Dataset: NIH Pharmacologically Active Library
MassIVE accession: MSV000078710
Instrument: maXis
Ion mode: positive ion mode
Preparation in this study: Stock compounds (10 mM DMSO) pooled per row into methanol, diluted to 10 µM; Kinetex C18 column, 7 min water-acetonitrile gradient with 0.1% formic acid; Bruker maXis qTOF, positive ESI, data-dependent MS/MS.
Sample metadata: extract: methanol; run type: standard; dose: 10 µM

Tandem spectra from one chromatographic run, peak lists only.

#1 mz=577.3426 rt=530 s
109.1033: 12, 124.9450: 10, 133.0847: 11, 168.9348: 18, 170.9388: 20, 182.9238: 10, 186.9480: 26, 187.9568: 14, 188.9463: 12, 191.1326: 13, 198.9427: 16, 212.9651: 12, 222.9456: 19, 240.9583: 98, 241.9580: 30, 242.9559: 100, 243.9631: 11, 263.1978: 12, 282.2721: 11, 335.7372: 13, 337.3145: 14, 374.2424: 13, 409.1532: 15, 411.1359: 37, 488.3270: 14, 491.2473: 11, 575.3746: 18, 577.3417: 31

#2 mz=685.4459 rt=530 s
94.0704: 55, 127.0114: 47, 134.0876: 44, 136.1141: 44, 177.1159: 45, 183.0665: 40, 207.0324: 42, 232.1626: 39, 259.1259: 46, 271.1419: 51, 339.1043: 50, 390.2423: 45, 399.1507: 41, 405.7507: 41, 416.2291: 39, 434.3577: 58, 483.2603: 39, 537.3841: 100, 538.4050: 48, 575.3719: 57, 597.4061: 50, 641.3953: 52, 662.4381: 42, 668.9289: 47, 677.8588: 43, 682.4713: 52, 683.4011: 71, 683.4430: 87

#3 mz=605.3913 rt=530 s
143.0218: 13, 155.0416: 16, 180.9962: 12, 183.1150: 19, 184.9618: 14, 201.1638: 22, 277.1427: 12, 281.0462: 10, 414.3715: 11, 445.0752: 12, 517.3749: 13, 526.8426: 15, 537.3903: 100, 537.9929: 12, 538.4016: 33, 539.3887: 17, 545.4464: 15, 554.3795: 15, 562.3983: 12, 566.4789: 15, 571.7398: 19, 583.0358: 17, 588.4886: 12, 590.4457: 13, 602.3539: 12, 603.4052: 27, 603.5171: 12, 605.3983: 40

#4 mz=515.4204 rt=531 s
91.0033: 29, 91.8845: 9, 100.9221: 9, 105.0002: 23, 109.0970: 9, 115.0208: 50, 115.0418: 11, 117.0191: 10, 117.0923: 10, 133.0300: 20, 143.0164: 100, 144.0187: 9, 145.0064: 11, 147.0532: 10, 161.0182: 10, 177.1476: 10, 183.1068: 9, 216.1748: 10, 224.1450: 9, 272.2375: 12, 276.7947: 9, 366.2612: 13, 408.7910: 10, 415.2062: 10, 443.3340: 10, 512.3679: 10, 512.4962: 9, 513.4180: 22

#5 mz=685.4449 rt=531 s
58.9080: 11, 120.0047: 10, 123.1185: 13, 171.1072: 13, 233.1795: 11, 240.1635: 11, 249.0565: 14, 317.2148: 12, 331.2084: 10, 343.1808: 10, 347.2317: 18, 385.2139: 11, 401.1451: 15, 429.5220: 15, 515.5421: 10, 518.5426: 13, 527.6100: 11, 539.4015: 12, 547.2976: 12, 547.8705: 14, 584.8727: 11, 621.4298: 16, 645.3730: 11, 647.4122: 12, 671.6389: 12, 682.4156: 11, 683.4292: 31, 685.4369: 100

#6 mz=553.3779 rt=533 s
135.1219: 39, 164.0403: 32, 173.1124: 41, 186.1056: 26, 232.2745: 32, 254.1674: 21, 261.2636: 19, 267.9881: 25, 281.9775: 23, 283.2422: 28, 285.1547: 34, 285.2488: 44, 298.3441: 29, 299.3522: 26, 311.2064: 35, 313.1738: 51, 363.2162: 24, 381.1927: 27, 381.3326: 26, 385.2721: 24, 436.4044: 30, 451.2470: 21, 512.4371: 19, 550.6100: 100, 551.3569: 64, 551.4244: 36, 551.4769: 45, 551.6220: 38

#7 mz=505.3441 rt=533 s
133.0982: 41, 155.0711: 30, 171.1096: 47, 177.1262: 67, 179.0305: 53, 194.9288: 50, 199.1362: 49, 212.0914: 32, 237.1286: 51, 238.2117: 47, 239.1557: 26, 241.2688: 53, 245.1953: 57, 252.2577: 50, 321.3220: 50, 340.1564: 59, 351.2578: 62, 426.2937: 33, 431.2516: 34, 454.1817: 43, 457.6708: 62, 465.3155: 55, 502.3272: 49, 502.3723: 96, 503.2515: 45, 503.3170: 100, 503.3612: 28, 503.5195: 50

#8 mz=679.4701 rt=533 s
147.9063: 46, 159.1373: 47, 169.0125: 45, 187.0380: 54, 227.2185: 51, 231.1626: 62, 247.2409: 45, 262.1007: 62, 319.7826: 48, 326.2067: 48, 341.0123: 64, 383.1498: 51, 390.3085: 66, 483.9554: 45, 495.2778: 59, 537.3934: 62, 545.3432: 67, 553.6712: 46, 565.3417: 46, 587.4211: 55, 607.3903: 47, 624.3608: 52, 646.7888: 46, 652.8823: 74, 674.7314: 59, 675.5175: 45, 676.4178: 47, 677.4567: 100

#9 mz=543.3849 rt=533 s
53.8973: 30, 112.1194: 21, 114.0135: 25, 134.9438: 28, 135.1288: 22, 146.1085: 25, 170.9717: 21, 175.1504: 26, 180.9464: 21, 203.1869: 20, 233.0152: 22, 235.2658: 23, 254.1769: 26, 266.1634: 23, 273.2693: 22, 303.1521: 30, 306.2232: 35, 327.0808: 27, 329.1141: 21, 347.2593: 24, 385.1003: 21, 403.1363: 28, 426.4211: 20, 469.0280: 20, 540.3961: 100, 540.5410: 21, 541.3911: 69, 543.3776: 34

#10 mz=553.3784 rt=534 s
95.0866: 42, 133.0846: 29, 135.1174: 42, 171.0526: 28, 173.1308: 40, 175.0084: 33, 285.0105: 33, 297.2762: 40, 298.3452: 34, 299.2710: 48, 313.1879: 51, 314.1918: 43, 354.3161: 48, 375.2824: 31, 402.0784: 41, 405.3536: 35, 422.4360: 47, 433.3418: 38, 493.3578: 37, 495.3802: 32, 496.0626: 29, 497.2691: 33, 511.3164: 37, 550.3563: 34, 550.4917: 49, 550.6330: 99, 551.3609: 100, 551.4307: 35

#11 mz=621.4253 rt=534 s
48.9365: 9, 110.0867: 9, 121.8761: 9, 154.9646: 8, 168.9281: 14, 169.9429: 11, 185.8560: 8, 186.9443: 10, 188.9425: 10, 189.9895: 8, 208.1191: 8, 240.9578: 100, 242.9557: 69, 244.1402: 8, 382.2391: 8, 409.1366: 30, 410.1520: 20, 411.1407: 14, 412.1379: 15, 511.2399: 9, 519.3088: 10, 562.0911: 9, 577.3237: 30, 578.3361: 14, 579.3275: 31, 580.3271: 17, 581.3387: 11, 619.3924: 13

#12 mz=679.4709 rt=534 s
123.0809: 40, 136.1233: 48, 149.8565: 46, 163.0808: 49, 183.0610: 42, 185.1106: 59, 293.7147: 42, 326.2466: 48, 327.2899: 48, 331.2083: 43, 343.0776: 41, 389.2008: 41, 454.2334: 41, 484.2882: 42, 495.2783: 60, 510.2773: 51, 511.3119: 53, 549.3482: 40, 591.4178: 49, 594.3254: 41, 610.3911: 44, 622.4283: 41, 623.8940: 46, 624.3720: 46, 634.6883: 43, 677.4276: 100, 677.5577: 49, 677.7650: 69

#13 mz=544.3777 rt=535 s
78.9655: 45, 135.0734: 47, 137.1819: 77, 147.1232: 100, 157.1376: 51, 197.0410: 68, 206.1026: 52, 222.9755: 58, 233.0124: 45, 236.1308: 51, 249.2418: 47, 262.1493: 49, 271.0434: 44, 279.1541: 62, 298.1210: 74, 307.0670: 57, 329.1089: 42, 359.3729: 52, 361.2959: 55, 368.2369: 68, 415.2143: 56, 525.5104: 62, 541.3156: 51, 541.3705: 42, 541.4317: 65, 541.4743: 52, 542.4140: 62, 542.5447: 49

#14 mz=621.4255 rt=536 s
108.0790: 11, 139.0747: 11, 168.9351: 11, 169.9393: 12, 172.1194: 13, 174.0124: 14, 186.9536: 17, 188.9473: 17, 190.9560: 14, 222.9537: 24, 240.9581: 61, 242.9568: 100, 243.9506: 17, 245.9698: 11, 325.7301: 12, 331.1079: 13, 371.3649: 14, 409.1438: 36, 411.1451: 39, 577.3339: 34, 578.3397: 29, 579.3331: 31, 580.3448: 18, 582.3357: 15, 618.4389: 11, 619.4119: 25, 619.4670: 13, 621.4209: 79

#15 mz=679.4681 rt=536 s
63.0685: 16, 147.1140: 13, 222.1389: 13, 313.1981: 18, 321.3232: 17, 327.0785: 14, 338.3431: 16, 342.2791: 16, 383.1369: 24, 387.8916: 18, 439.2003: 33, 439.2338: 12, 440.1979: 14, 445.3449: 15, 495.2635: 33, 497.2839: 14, 551.2687: 13, 551.3856: 16, 608.6093: 13, 635.0262: 13, 662.6086: 13, 664.6954: 14, 673.8141: 15, 676.4635: 13, 677.4359: 30, 677.4733: 32, 677.9432: 14, 679.4592: 100

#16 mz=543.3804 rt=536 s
140.9659: 47, 162.9288: 49, 168.0030: 37, 180.9474: 38, 203.0827: 38, 219.2089: 40, 225.0256: 44, 232.9584: 41, 234.9585: 44, 251.0336: 43, 252.9546: 41, 270.1864: 49, 282.2794: 41, 301.2020: 51, 303.1949: 49, 320.2004: 49, 329.1086: 46, 342.2312: 47, 375.2758: 43, 403.1499: 46, 435.4005: 45, 457.3192: 43, 513.3316: 57, 519.3557: 40, 540.3948: 100, 540.4621: 42, 541.3886: 99, 541.8511: 42

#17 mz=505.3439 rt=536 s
175.7997: 46, 207.1131: 25, 262.1017: 19, 264.2553: 29, 302.3326: 31, 308.2094: 37, 323.1561: 36, 329.9898: 33, 332.1409: 44, 347.9100: 57, 371.2307: 28, 372.4435: 31, 387.2059: 30, 391.2267: 27, 394.7422: 29, 413.4249: 16, 416.8353: 31, 421.9179: 25, 467.3374: 36, 488.1785: 36, 502.2985: 24, 502.3475: 43, 502.4352: 25, 502.8473: 23, 503.3423: 100, 503.4189: 38

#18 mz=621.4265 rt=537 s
168.9372: 29, 170.9396: 10, 222.9491: 14, 223.9461: 11, 227.1833: 10, 240.8309: 9, 240.9591: 100, 241.9654: 25, 242.9572: 72, 243.9637: 10, 281.1603: 10, 358.9779: 10, 363.3959: 10, 409.1535: 25, 410.1455: 28, 411.1405: 50, 412.1468: 10, 538.3319: 11, 576.2520: 9, 577.3335: 34, 578.3361: 21, 579.3298: 43, 580.3322: 9, 581.3348: 12, 618.9047: 11, 619.4064: 12, 619.4273: 25, 621.4183: 78

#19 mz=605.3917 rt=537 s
94.0726: 18, 122.1051: 14, 215.0386: 12, 221.0929: 9, 227.1983: 11, 267.1394: 15, 299.1296: 13, 310.2183: 13, 369.2024: 13, 376.3099: 10, 383.0150: 9, 407.2484: 14, 440.8914: 18, 491.6941: 13, 528.7048: 9, 537.3945: 100, 538.2711: 9, 538.3981: 47, 539.3987: 11, 540.3788: 12, 568.4620: 9, 569.6110: 10, 582.3789: 10, 593.4445: 11, 595.7449: 13, 602.4593: 11, 603.4178: 38, 603.4793: 15

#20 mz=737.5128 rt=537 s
158.9626: 44, 199.0976: 14, 221.1137: 16, 222.1270: 19, 223.1218: 13, 225.1152: 20, 226.9494: 18, 254.1748: 14, 537.3770: 16, 537.4265: 16, 538.4050: 18, 567.5892: 16, 589.3691: 16, 665.6913: 15, 695.5880: 13, 695.8662: 12, 700.0359: 14, 712.1256: 22, 733.5560: 13, 734.4781: 23, 734.5511: 26, 734.6345: 12, 735.0338: 15, 735.1471: 18, 735.4935: 31, 735.6025: 19, 735.8164: 16, 737.5035: 100

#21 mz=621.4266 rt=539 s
152.9709: 10, 153.9656: 10, 156.9958: 11, 168.9374: 24, 170.9357: 23, 188.9424: 21, 196.9406: 12, 222.9491: 15, 224.9460: 11, 240.9600: 100, 241.8758: 9, 241.9624: 17, 242.9558: 86, 243.9623: 10, 245.2646: 10, 311.3267: 10, 409.1477: 46, 410.1595: 18, 411.1413: 37, 533.8101: 9, 537.4014: 17, 577.3299: 33, 578.3358: 28, 579.3289: 49, 580.3389: 25, 583.8971: 12, 619.3823: 14, 621.4179: 87

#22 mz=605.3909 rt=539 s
103.9052: 14, 121.0954: 14, 122.0918: 11, 236.1587: 13, 295.2112: 10, 326.3011: 11, 341.8039: 15, 359.3100: 11, 369.2149: 12, 373.0964: 14, 419.3581: 13, 448.4412: 17, 469.3354: 14, 475.5433: 11, 518.3804: 12, 537.3946: 100, 537.9312: 12, 538.3973: 78, 539.3946: 40, 549.8765: 18, 563.4048: 13, 583.9933: 12, 602.4670: 18, 603.1169: 12, 603.3889: 43, 603.4286: 16, 603.4983: 11, 603.5472: 17

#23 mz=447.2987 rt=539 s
109.0993: 17, 271.1488: 22, 276.1036: 19, 334.1858: 13, 344.1999: 15, 358.1861: 9, 384.3752: 16, 387.1820: 16, 389.2212: 17, 394.2160: 18, 403.2934: 25, 413.8091: 25, 444.3328: 22, 445.2773: 18, 447.3001: 100

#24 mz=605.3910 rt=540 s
54.0085: 7, 137.0982: 11, 149.0926: 10, 185.1135: 8, 285.8144: 8, 313.6943: 11, 383.2830: 8, 412.2837: 9, 437.8741: 9, 438.1949: 10, 451.2437: 10, 468.2792: 10, 469.3522: 8, 499.1576: 7, 537.2916: 7, 537.3912: 100, 537.6699: 11, 538.4017: 31, 539.4001: 12, 540.1649: 7, 540.4055: 7, 561.8934: 7, 563.4089: 8, 563.4714: 8, 564.7986: 7, 567.4411: 7, 602.4552: 11, 605.3916: 12

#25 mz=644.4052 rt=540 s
130.1665: 27, 133.0709: 25, 186.1304: 22, 297.1770: 19, 297.2422: 19, 311.2878: 22, 331.2702: 23, 372.2277: 19, 403.2050: 23, 415.3364: 30, 418.2620: 19, 485.2883: 28, 537.3880: 100, 538.3922: 33, 539.3973: 21, 545.3814: 20, 567.3368: 23, 568.8074: 21, 576.3798: 19, 600.7432: 25, 603.4296: 19, 606.4838: 21, 613.3752: 26, 632.4545: 37, 641.4413: 92, 641.5550: 29, 642.3535: 19, 642.4225: 40

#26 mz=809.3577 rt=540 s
117.0945: 17, 147.0944: 18, 158.9629: 47, 167.1061: 21, 184.8780: 18, 186.1249: 17, 226.9509: 100, 227.9537: 16, 233.1767: 17, 236.0790: 15, 267.0836: 15, 284.1546: 19, 291.1453: 15, 295.0775: 20, 297.1736: 20, 301.1599: 25, 495.3186: 18, 537.3896: 42, 538.3955: 46, 571.0596: 20, 625.4067: 22, 633.9319: 17, 698.9711: 17, 706.5054: 19, 764.2778: 16, 773.9870: 16, 783.8299: 20, 807.5457: 23

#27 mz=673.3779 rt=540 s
221.1250: 18, 229.1942: 19, 230.8121: 14, 283.1556: 15, 309.1144: 19, 336.2772: 16, 357.1506: 16, 362.9324: 16, 413.7803: 18, 415.2025: 21, 470.2322: 15, 535.9453: 16, 537.3903: 100, 537.6110: 21, 538.4012: 62, 539.1940: 20, 567.5928: 16, 574.8470: 31, 606.4103: 17, 635.8979: 20, 637.4095: 20, 653.4226: 20, 669.3718: 19, 669.4130: 16, 669.9178: 16, 670.4210: 16, 671.4402: 16, 671.7942: 16

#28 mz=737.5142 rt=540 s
129.9872: 41, 158.9594: 100, 161.0691: 30, 201.1921: 41, 213.0029: 37, 215.1578: 34, 226.9444: 38, 311.2983: 34, 335.2050: 34, 414.2500: 43, 429.3037: 34, 459.2825: 39, 487.3380: 43, 498.2864: 30, 511.3079: 34, 537.3870: 33, 555.3407: 38, 585.3931: 36, 608.4117: 35, 665.7978: 30, 677.4600: 38, 687.1349: 34, 689.4533: 30, 716.4488: 39, 721.9625: 32, 734.1368: 42, 734.9675: 41, 735.4866: 94

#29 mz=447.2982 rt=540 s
81.8783: 34, 121.0274: 51, 128.9500: 36, 149.0214: 57, 157.1004: 52, 164.0661: 44, 175.1455: 43, 222.1473: 28, 240.1637: 41, 242.1356: 43, 252.2044: 50, 271.1911: 49, 272.2278: 48, 278.8518: 41, 285.1351: 56, 287.1450: 43, 302.1659: 38, 302.9968: 40, 322.0258: 41, 364.1961: 33, 378.2111: 39, 379.2491: 27, 395.1844: 34, 403.3649: 36, 444.3374: 40, 445.2978: 35, 445.3503: 61, 447.2965: 100

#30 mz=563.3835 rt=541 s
109.0679: 27, 129.9894: 40, 132.1060: 33, 143.0098: 32, 158.9585: 50, 197.1473: 27, 211.1333: 40, 226.9428: 100, 234.9487: 34, 281.2764: 38, 283.2727: 27, 287.1685: 39, 294.9372: 26, 315.0916: 40, 331.1071: 29, 386.1951: 38, 451.7170: 28, 459.3548: 34, 505.3171: 28, 511.3121: 28, 519.3135: 31, 527.8251: 27, 537.4112: 27, 545.3160: 26, 559.8804: 38, 560.3840: 29, 561.3768: 46, 561.4969: 47

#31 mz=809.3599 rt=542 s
112.9684: 26, 147.0919: 23, 148.0905: 20, 158.9631: 48, 184.8860: 20, 203.0936: 24, 211.1767: 20, 226.9492: 100, 235.0799: 22, 265.9664: 22, 294.9303: 21, 319.2031: 21, 333.9379: 21, 339.1885: 31, 400.2568: 23, 538.3944: 95, 545.3439: 22, 571.7396: 23, 652.5475: 21, 653.0916: 21, 715.4897: 22, 730.4686: 21, 780.0004: 28, 794.9742: 23, 795.4906: 23, 796.6979: 22, 796.8609: 26, 807.5128: 21

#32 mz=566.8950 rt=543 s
102.1194: 25, 114.0903: 20, 122.1071: 24, 158.9647: 73, 162.0128: 19, 177.1188: 24, 224.0918: 18, 226.9455: 100, 233.0948: 18, 252.8719: 20, 277.9023: 20, 283.2664: 18, 366.8982: 23, 375.2562: 19, 397.2369: 18, 424.3370: 21, 425.2271: 20, 429.2876: 21, 441.2169: 17, 487.3209: 23, 497.2833: 19, 507.2300: 21, 519.3279: 20, 523.3907: 17, 545.8515: 18, 549.4239: 18, 563.3726: 44, 564.3685: 55

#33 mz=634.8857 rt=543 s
90.9712: 27, 122.0946: 29, 158.0949: 26, 158.9633: 36, 160.0303: 19, 163.0379: 22, 174.0989: 23, 226.9504: 100, 238.8641: 19, 265.9564: 24, 288.1478: 21, 304.9298: 25, 354.8939: 25, 364.2420: 19, 387.2212: 24, 389.2525: 19, 448.0408: 21, 467.2981: 22, 471.1654: 26, 499.1759: 30, 505.4297: 19, 538.3906: 21, 539.8417: 22, 549.2419: 21, 571.3265: 19, 572.3307: 25, 595.3994: 21, 632.9332: 19

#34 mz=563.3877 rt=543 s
106.9932: 75, 108.0768: 64, 122.1005: 58, 139.0722: 80, 158.9624: 80, 226.9542: 78, 252.8743: 76, 275.2114: 64, 281.2935: 66, 371.2380: 58, 371.2648: 78, 375.2408: 68, 388.2754: 64, 410.1812: 68, 424.4682: 68, 436.9671: 88, 445.3781: 59, 474.0557: 64, 487.2989: 64, 491.5964: 68, 493.2306: 71, 521.3573: 66, 536.3560: 73, 552.3248: 73, 561.2902: 81, 561.3642: 100, 561.3830: 63, 561.3966: 97

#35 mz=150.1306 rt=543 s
81.8856: 46, 91.0529: 42, 106.0729: 20, 120.0809: 100, 121.8478: 26, 122.0588: 34, 124.9696: 35, 131.0013: 23, 132.0803: 40, 135.1008: 62, 148.0931: 42, 150.1274: 31

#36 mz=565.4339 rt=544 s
90.9751: 16, 122.0941: 14, 123.1122: 18, 155.0544: 19, 158.9639: 55, 159.9776: 16, 207.8729: 13, 226.9538: 60, 234.2300: 19, 241.9627: 13, 265.1005: 19, 281.2972: 14, 320.8633: 17, 399.1796: 14, 399.4580: 19, 403.4418: 15, 404.2057: 13, 483.2746: 15, 522.3355: 17, 526.4374: 16, 527.4151: 13, 533.0385: 16, 542.6391: 21, 562.5618: 19, 562.9001: 17, 563.3723: 100, 563.4527: 14, 563.7126: 13

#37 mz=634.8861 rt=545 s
90.9778: 27, 92.0490: 27, 108.0811: 25, 119.0216: 27, 129.9852: 27, 151.1511: 37, 158.9647: 76, 159.9625: 25, 160.9584: 25, 197.9619: 35, 207.1819: 24, 210.1056: 26, 226.0868: 27, 226.9521: 100, 230.9348: 23, 284.8401: 36, 311.2920: 24, 349.1400: 24, 427.2617: 27, 471.1444: 28, 477.2511: 32, 521.7898: 25, 537.3943: 23, 538.3821: 27, 569.3689: 28, 587.8674: 24, 632.4606: 27, 632.9316: 26

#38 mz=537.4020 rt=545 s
122.0942: 54, 122.9490: 49, 128.9549: 62, 129.9917: 100, 133.0048: 54, 161.8713: 49, 166.1230: 56, 167.9954: 54, 170.0058: 48, 184.1054: 60, 189.9217: 51, 190.8746: 59, 230.7856: 49, 249.7930: 66, 268.0546: 48, 275.1526: 54, 277.0707: 48, 310.8324: 66, 327.6586: 49, 336.8149: 46, 341.3411: 57, 361.2066: 56, 362.1225: 59, 368.8497: 49, 395.6961: 65, 404.2940: 48, 471.3262: 48, 472.4677: 48

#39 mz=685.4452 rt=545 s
128.9594: 2, 158.9523: 2, 184.8812: 2, 223.8867: 2, 291.1869: 2, 313.1804: 3, 368.2536: 2, 424.2026: 2, 439.2050: 2, 440.2088: 3, 495.2758: 2, 495.7189: 2, 497.2578: 2, 513.3231: 2, 544.4213: 2, 552.3066: 2, 552.3369: 3, 553.3934: 2, 583.3357: 2, 593.3239: 2, 593.7263: 2, 608.3693: 2, 610.8559: 2, 676.1986: 2, 677.6900: 2, 682.4391: 2, 682.9124: 2, 685.4354: 100

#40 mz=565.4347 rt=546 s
90.9752: 19, 111.1170: 20, 158.9631: 76, 184.8800: 20, 185.8920: 16, 214.8696: 15, 221.1494: 15, 226.9540: 33, 252.8779: 18, 277.8365: 13, 281.3075: 16, 306.1028: 15, 322.2335: 13, 339.0064: 16, 345.2167: 14, 362.9259: 16, 371.1851: 16, 436.3442: 13, 490.3283: 14, 491.3327: 14, 492.5069: 21, 493.9391: 15, 505.1310: 14, 506.2992: 13, 543.3167: 15, 562.3835: 18, 563.3759: 71, 565.4308: 100

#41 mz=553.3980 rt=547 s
263.1982: 7, 312.1721: 4, 313.1803: 100, 314.1833: 14, 315.1802: 10, 550.6229: 4

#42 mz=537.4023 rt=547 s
106.9984: 36, 129.9899: 44, 145.1003: 37, 182.8191: 34, 199.0946: 37, 207.2160: 34, 208.9156: 46, 211.0209: 41, 223.0681: 36, 228.1291: 35, 243.0814: 37, 266.1544: 39, 281.0566: 39, 304.1415: 39, 306.8967: 54, 318.7878: 66, 332.7248: 36, 363.1604: 46, 369.2098: 100, 409.2185: 46, 419.0770: 37, 422.2447: 53, 460.8028: 49, 488.3277: 39, 493.3368: 51, 509.2628: 43, 534.3546: 44, 535.3240: 59

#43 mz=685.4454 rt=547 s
154.1015: 47, 158.9645: 51, 160.1109: 55, 181.9509: 47, 206.8867: 47, 225.8322: 51, 313.1779: 70, 313.2084: 53, 338.2953: 48, 346.7858: 52, 347.2010: 49, 359.1209: 55, 439.1980: 64, 456.1364: 47, 496.2712: 63, 497.2759: 70, 528.9698: 48, 553.3831: 100, 553.4115: 47, 575.9410: 46, 609.3808: 55, 619.3993: 47, 630.5297: 51, 675.3540: 69, 678.7720: 64, 681.5802: 47, 682.4951: 63, 683.0931: 68

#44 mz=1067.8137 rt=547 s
145.0859: 8, 158.9602: 10, 197.9729: 8, 221.1697: 10, 226.9490: 16, 244.0630: 8, 255.9100: 10, 260.8882: 8, 261.1743: 10, 263.8250: 8, 269.8722: 8, 313.1809: 89, 314.1847: 28, 315.1743: 13, 456.8082: 9, 486.1881: 8, 519.9088: 8, 537.3883: 13, 553.3884: 100, 554.3992: 79, 555.3947: 15, 556.8527: 11, 573.8031: 9, 590.8722: 12, 592.8431: 8, 663.0436: 10, 756.0093: 9, 882.4611: 9

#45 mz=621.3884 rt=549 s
94.0646: 17, 105.0014: 16, 129.9872: 18, 139.0111: 21, 168.9326: 27, 215.9234: 21, 240.9568: 26, 241.9653: 24, 242.7926: 18, 242.9543: 16, 263.2076: 40, 307.2766: 17, 313.1838: 100, 314.1776: 21, 315.1872: 20, 340.3480: 16, 346.1630: 20, 553.3838: 28, 554.3956: 18, 555.4111: 18, 577.3141: 19, 578.3461: 28, 578.3836: 18, 580.3190: 17, 587.2920: 20, 608.2202: 22, 617.5722: 18, 618.3886: 16

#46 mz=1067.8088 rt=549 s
155.0590: 11, 190.1351: 9, 226.9495: 10, 238.9039: 17, 257.1593: 11, 260.9007: 11, 263.1951: 10, 269.3392: 9, 276.8016: 9, 299.2805: 12, 313.1770: 90, 314.1862: 12, 315.1944: 15, 369.8737: 8, 523.8912: 10, 537.3864: 21, 538.3162: 12, 539.3792: 8, 546.4138: 9, 553.0776: 9, 553.3845: 100, 554.3867: 53, 555.3481: 8, 555.4019: 25, 649.7190: 9, 986.4208: 8, 1005.6479: 8, 1065.0792: 8

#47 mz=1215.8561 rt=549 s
226.9466: 7, 242.9183: 7, 263.1948: 7, 313.1794: 45, 314.1855: 19, 315.1690: 9, 382.7805: 4, 543.9368: 5, 553.3865: 100, 554.3040: 5, 554.3889: 28, 555.3818: 11, 685.4349: 11

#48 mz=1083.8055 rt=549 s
158.9628: 9, 226.9482: 14, 244.8842: 11, 264.2321: 8, 306.3632: 7, 313.1786: 84, 313.2714: 9, 314.1790: 16, 322.8657: 8, 349.9876: 9, 352.1431: 9, 402.7975: 8, 418.2498: 8, 418.9461: 8, 419.2802: 9, 420.6833: 8, 442.8359: 7, 487.8918: 8, 537.3909: 23, 539.3954: 7, 553.3887: 100, 553.4943: 8, 554.3964: 31, 555.3965: 12, 557.2701: 7, 565.4282: 13, 595.1851: 7, 834.3049: 8

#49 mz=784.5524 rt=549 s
46.9576: 16, 62.9104: 15, 99.0772: 12, 107.0673: 13, 122.0959: 100, 123.0973: 43, 124.0822: 24, 124.1032: 14, 134.9464: 13, 168.8938: 14, 172.1138: 15, 227.0329: 13, 254.1647: 14, 290.8940: 15, 311.2913: 17, 314.1845: 13, 440.2054: 16, 473.2842: 18, 495.1592: 13, 495.2683: 20, 608.3773: 18, 614.3762: 13, 645.0651: 17, 690.7029: 15, 708.7449: 15, 780.4855: 18, 781.5191: 22, 781.5803: 13

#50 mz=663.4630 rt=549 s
135.1294: 15, 184.8973: 13, 190.0669: 14, 238.9043: 18, 251.0537: 14, 257.2365: 15, 310.7900: 15, 311.2990: 17, 323.9688: 15, 326.0499: 14, 327.0739: 31, 329.0963: 15, 346.8261: 14, 383.1421: 100, 384.1355: 32, 423.1985: 13, 439.1973: 81, 440.2073: 25, 445.3239: 14, 482.7365: 15, 493.2709: 17, 495.2681: 60, 496.2688: 65, 551.3229: 30, 552.3337: 27, 612.4156: 14, 661.4781: 31, 661.8916: 14

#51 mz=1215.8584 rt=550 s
90.9770: 4, 117.0883: 4, 194.0608: 4, 224.0533: 4, 226.9507: 8, 263.2033: 7, 312.1634: 4, 313.1809: 46, 314.1847: 22, 315.1732: 5, 315.1937: 5, 324.9870: 6, 388.9703: 4, 434.7404: 5, 468.7928: 5, 476.4122: 4, 551.6380: 4, 553.3892: 100, 554.0293: 4, 554.3939: 32, 555.3904: 14, 556.3890: 5, 557.4240: 6, 573.8513: 4, 685.4412: 12, 686.4250: 5, 686.4938: 5, 688.4203: 4
